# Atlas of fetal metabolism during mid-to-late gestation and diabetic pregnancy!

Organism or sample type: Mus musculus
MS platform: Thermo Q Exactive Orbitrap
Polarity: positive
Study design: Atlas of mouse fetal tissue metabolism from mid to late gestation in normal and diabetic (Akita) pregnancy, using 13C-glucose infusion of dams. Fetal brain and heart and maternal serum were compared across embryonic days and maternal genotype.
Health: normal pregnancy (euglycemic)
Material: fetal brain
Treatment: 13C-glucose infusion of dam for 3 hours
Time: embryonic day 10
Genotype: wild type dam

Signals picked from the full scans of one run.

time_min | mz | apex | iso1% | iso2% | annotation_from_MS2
1.65 | 184.1694 | 4.3e5 | - | - |
1.65 | 323.3050 | 4.1e5 | - | - |
1.65 | 71.0852 | 3.7e5 | - | - |
1.65 | 375.3096 | 3.7e5 | - | - |
1.65 | 72.0441 | 3.7e5 | - | - |
1.65 | 273.2898 | 3.5e5 | - | - |
1.65 | 617.5970 | 3.4e5 | - | - |
1.65 | 83.0850 | 3.2e5 | - | - |
1.65 | 357.2993 | 3.2e5 | - | - |
1.65 | 355.2835 | 2.9e5 | - | - |
1.65 | 424.3629 | 2.9e5 | - | - |
1.70 | 256.2630 | 2.1e7 | 17 | 1 |
1.70 | 316.3204 | 1.2e7 | 22 | - | C19H42NO2+
1.70 | 387.1794 | 6.9e6 | 22 | - |
1.70 | 296.2578 | 4.4e6 | 18 | - |
1.70 | 282.4022 | 3.4e6 | 18 | - |
1.70 | 316.2840 | 3.2e6 | 15 | - |
1.70 | 282.1515 | 2.9e6 | 22 | - |
1.70 | 265.2521 | 2.3e6 | 19 | - |
1.70 | 314.2683 | 2.1e6 | 19 | - |
1.70 | 294.2423 | 1.9e6 | 24 | - |
1.70 | 228.2318 | 1.9e6 | 16 | - |
1.70 | 509.5032 | 1.8e6 | 37 | - |
1.70 | 308.2062 | 1.8e6 | - | - |
1.70 | 420.2009 | 1.6e6 | 34 | - |
1.70 | 283.1170 | 1.6e6 | - | - |
1.70 | 511.5190 | 1.2e6 | 38 | - |
1.70 | 403.1744 | 1.1e6 | 29 | - |
1.70 | 358.3673 | 1.0e6 | 30 | - |
1.70 | 563.1870 | 9.5e5 | 39 | - |
1.70 | 481.4721 | 9.3e5 | 23 | - |
1.70 | 280.1359 | 7.5e5 | - | - |
1.70 | 283.4090 | 7.0e5 | - | - |
1.70 | 282.3040 | 7.0e5 | - | - |
1.70 | 310.2370 | 6.7e5 | 30 | - |
1.70 | 283.1525 | 6.3e5 | - | - |
1.70 | 282.3085 | 5.8e5 | - | - |
1.70 | 280.3123 | 5.4e5 | - | - |
1.70 | 272.1852 | 5.1e5 | - | - |
1.70 | 198.1851 | 4.9e5 | - | - |
1.70 | 270.2422 | 4.8e5 | - | - |
1.70 | 384.2950 | 4.7e5 | - | - |
1.70 | 326.2532 | 4.2e5 | - | - |
1.70 | 746.5677 | 4.1e5 | - | - |
1.70 | 300.2894 | 4.0e5 | - | - |
1.70 | 292.2839 | 3.9e5 | - | - |
1.70 | 341.3155 | 3.5e5 | - | - |
1.70 | 91.2862 | 3.4e5 | - | - |
1.70 | 191.1640 | 3.3e5 | - | - |
1.70 | 301.3206 | 3.2e5 | - | - |
1.70 | 291.1797 | 3.2e5 | - | - |
1.70 | 336.3256 | 3.2e5 | - | - |
1.70 | 308.2212 | 2.9e5 | - | - |
1.70 | 261.2208 | 2.6e5 | - | - |
1.70 | 70.0651 | 2.6e5 | - | - |
1.75 | 288.2890 | 3.8e7 | 17 | 2 |
1.75 | 243.1826 | 4.3e6 | 29 | - |
1.75 | 419.1695 | 2.9e6 | 28 | - | C22H27O8+
1.75 | 436.1960 | 2.1e6 | 21 | - |
1.75 | 282.3290 | 2.0e6 | 17 | - |
1.75 | 312.2526 | 1.0e6 | 19 | - |
1.75 | 200.2007 | 9.7e5 | - | - |
1.75 | 401.1588 | 9.2e5 | - | - |
1.75 | 563.1991 | 9.1e5 | 43 | - |
1.75 | 280.1397 | 8.7e5 | - | - |
1.75 | 282.2333 | 7.4e5 | - | - |
1.75 | 282.2124 | 7.3e5 | - | - |
1.75 | 251.1850 | 7.3e5 | - | - |
1.75 | 296.1851 | 5.8e5 | - | - |
1.75 | 325.3208 | 5.1e5 | - | - |
1.75 | 276.2320 | 4.8e5 | - | - |
1.75 | 328.2476 | 4.5e5 | - | - |
1.75 | 242.1746 | 4.2e5 | - | - |
1.75 | 330.2633 | 4.2e5 | - | - |
1.75 | 309.2262 | 3.9e5 | - | - |
1.75 | 267.1221 | 3.8e5 | - | - |
1.75 | 295.2738 | 3.3e5 | - | - |
1.75 | 119.0483 | 3.2e5 | - | - |
1.75 | 813.6129 | 3.1e5 | - | - |
1.75 | 564.6936 | 3.1e5 | - | - |
1.75 | 249.1694 | 3.0e5 | - | - |
1.75 | 522.3544 | 2.6e5 | - | - |
1.75 | 227.1638 | 2.5e5 | - | - |
1.80 | 258.2788 | 6.2e6 | 17 | - |
1.80 | 163.1327 | 2.4e6 | - | - |
1.80 | 496.3386 | 1.8e6 | 28 | - |
1.80 | 279.0931 | 1.7e6 | 22 | - |
1.80 | 282.3331 | 1.7e6 | - | - |
1.80 | 282.2655 | 1.5e6 | - | - |
1.80 | 282.3422 | 8.6e5 | - | - |
1.80 | 524.3703 | 7.9e5 | 40 | - |
1.80 | 180.1592 | 7.9e5 | - | - |
1.80 | 520.3392 | 6.0e5 | - | - |
1.80 | 280.2159 | 4.2e5 | - | - |
1.80 | 228.1955 | 3.6e5 | - | - |
1.80 | 181.1220 | 3.4e5 | - | - |
1.80 | 292.2396 | 3.4e5 | - | - |
1.80 | 109.1013 | 3.2e5 | - | - |
1.80 | 283.2332 | 3.1e5 | - | - |
1.80 | 360.2011 | 3.0e5 | - | - |
1.80 | 272.1309 | 2.9e5 | - | - |
1.80 | 255.1588 | 2.8e5 | - | - |
1.80 | 225.1958 | 2.7e5 | - | - |
1.80 | 272.2579 | 2.6e5 | - | - |
1.85 | 230.2475 | 1.4e7 | 13 | - |
1.85 | 171.1490 | 9.2e5 | - | - |
1.85 | 186.1487 | 8.4e5 | - | - |
1.85 | 212.1642 | 4.2e5 | - | - |
1.85 | 264.2085 | 4.1e5 | - | - |
1.85 | 155.1064 | 3.3e5 | - | - |
1.85 | 215.1275 | 3.0e5 | - | - |
1.85 | 123.0804 | 2.7e5 | - | - |
1.90 | 241.1906 | 3.8e6 | 12 | - |
1.90 | 172.1330 | 2.9e6 | 10 | - |
1.90 | 229.1907 | 1.3e6 | - | - |
1.90 | 221.1695 | 1.2e6 | 24 | - |
1.90 | 343.2948 | 7.3e5 | - | - |
1.90 | 344.2273 | 4.5e5 | - | - |
1.90 | 282.3229 | 3.9e5 | - | - |
1.90 | 188.1645 | 3.9e5 | - | - |
1.90 | 371.3263 | 2.8e5 | - | - |
1.94 | 190.1437 | 1.3e6 | - | - |
1.94 | 215.1749 | 6.0e5 | - | - |
1.94 | 170.1537 | 5.4e5 | - | - |
1.94 | 158.1174 | 4.7e5 | - | - |
1.94 | 315.1331 | 4.5e5 | - | - |
1.94 | 282.2183 | 4.4e5 | - | - |
1.94 | 434.1805 | 4.2e5 | - | - |
1.94 | 292.2114 | 2.6e5 | - | - |
1.99 | 192.1592 | 4.6e8 | 10 | - | Triisopropanolamine, C9H21NO3 [M+H]+
1.99 | 201.1594 | 4.6e7 | 10 | - |
1.99 | 174.1487 | 5.0e6 | 8 | - | C9H20NO2+
1.99 | 302.1955 | 3.4e6 | 14 | - |
1.99 | 184.1331 | 3.2e6 | - | - |
1.99 | 256.1304 | 2.3e6 | - | - |
1.99 | 256.1749 | 1.4e6 | - | - |
1.99 | 285.2890 | 1.1e6 | 17 | - |
1.99 | 156.1382 | 1.0e6 | - | - |
1.99 | 193.1560 | 9.3e5 | - | - |
1.99 | 218.1556 | 6.0e5 | - | - |
1.99 | 558.4527 | 4.2e5 | - | - |
1.99 | 143.1065 | 3.9e5 | - | - |
1.99 | 218.1383 | 3.8e5 | - | - |
1.99 | 185.1169 | 3.3e5 | - | - |
1.99 | 167.1064 | 3.1e5 | - | - |
2.04 | 247.1661 | 1.4e6 | - | - |
2.04 | 187.1439 | 1.4e6 | - | - |
2.04 | 200.1450 | 1.2e6 | 16 | 28 |
2.04 | 282.1479 | 7.0e5 | - | - |
2.04 | 301.1274 | 4.0e5 | - | - |
2.04 | 199.1483 | 3.2e5 | - | - |
2.04 | 142.1225 | 2.8e5 | - | - |
2.09 | 304.2603 | 7.7e5 | - | - |
2.09 | 327.3363 | 7.1e5 | - | - |
2.09 | 114.0915 | 4.9e5 | - | - |
2.09 | 385.3416 | 4.7e5 | - | - |
2.09 | 353.2655 | 3.8e5 | - | - |
2.09 | 342.3107 | 3.3e5 | - | - |
2.09 | 640.5863 | 3.2e5 | - | - |
2.14 | 381.2967 | 1.3e6 | 24 | - |
2.14 | 313.3205 | 4.9e5 | - | - |
2.14 | 146.1174 | 2.6e5 | - | - | C7H16NO2+
2.19 | 198.0524 | 4.2e6 | 5 | - | C5H13NO5P+
2.19 | 181.0259 | 2.5e6 | 5 | - |
2.19 | 462.2970 | 3.0e5 | - | - |
2.24 | 170.1174 | 4.4e5 | 12 | - |
2.24 | 222.0523 | 2.8e5 | - | - |
2.29 | 208.1542 | 5.3e5 | - | - |
2.45 | 298.0962 | 8.9e5 | 23 | 11 |
2.45 | 240.1437 | 2.7e5 | - | - |
2.49 | 223.1173 | 3.3e5 | - | - |
2.55 | 123.0554 | 2.5e6 | 7 | - | C6H6N2O [M+H]+
2.55 | 202.1799 | 2.3e6 | 12 | - | 4-Hydroxy-1-(2-hydroxyethyl)-2,2,6,6-tetramethylpiperidine, C11H23NO2 [M+H]+
2.55 | 246.1696 | 6.9e5 | 13 | - |
2.60 | 144.9821 | 1.0e6 | 4 | 46 |
2.60 | 244.2631 | 4.0e5 | 17 | - |
2.65 | 153.0657 | 8.6e5 | 9 | - | C7H8N2O2 [M+H]+
2.76 | 104.0709 | 1.1e6 | - | - |
2.76 | 188.1281 | 5.7e5 | - | - |
2.81 | 234.0767 | 7.3e5 | - | - |
3.02 | 232.1541 | 3.9e6 | 21 | - | C11H22NO4+
3.02 | 234.1607 | 1.6e6 | 15 | 14 |
3.40 | 268.1035 | 1.2e6 | 19 | 12 | C10H14N5O4+
3.45 | 242.0995 | 1.3e6 | 10 | 1 |
3.51 | 134.0270 | 4.8e5 | 5 | - |
3.56 | 220.1176 | 1.5e7 | 10 | 1 | pantothenic acid, C9H17NO5 [M+H]+
3.72 | 136.0617 | 4.0e6 | 12 | 2 |
3.72 | 218.1385 | 1.9e6 | 19 | 4 |
3.78 | 132.0655 | 6.9e5 | 8 | 7 | C5H10NO3+
3.88 | 114.0664 | 2.8e6 | 4 | - |
3.99 | 158.1174 | 9.2e5 | 8 | - | C8H16NO2+
4.04 | 166.0861 | 2.1e7 | 14 | - | C9H12NO2+
4.04 | 120.0809 | 2.4e6 | 8 | - | C8H10N+
4.04 | 377.1732 | 3.4e5 | 16 | 5 |
4.04 | 332.1695 | 2.8e5 | - | - |
4.10 | 184.1178 | 9.3e5 | 6 | 1 | C6H18NO5+
4.15 | 189.0731 | 5.4e5 | 6 | - |
4.20 | 137.0807 | 3.5e6 | 5 | 1 |
4.20 | 154.1072 | 1.2e6 | 5 | - |
4.20 | 119.0704 | 2.7e5 | 6 | - |
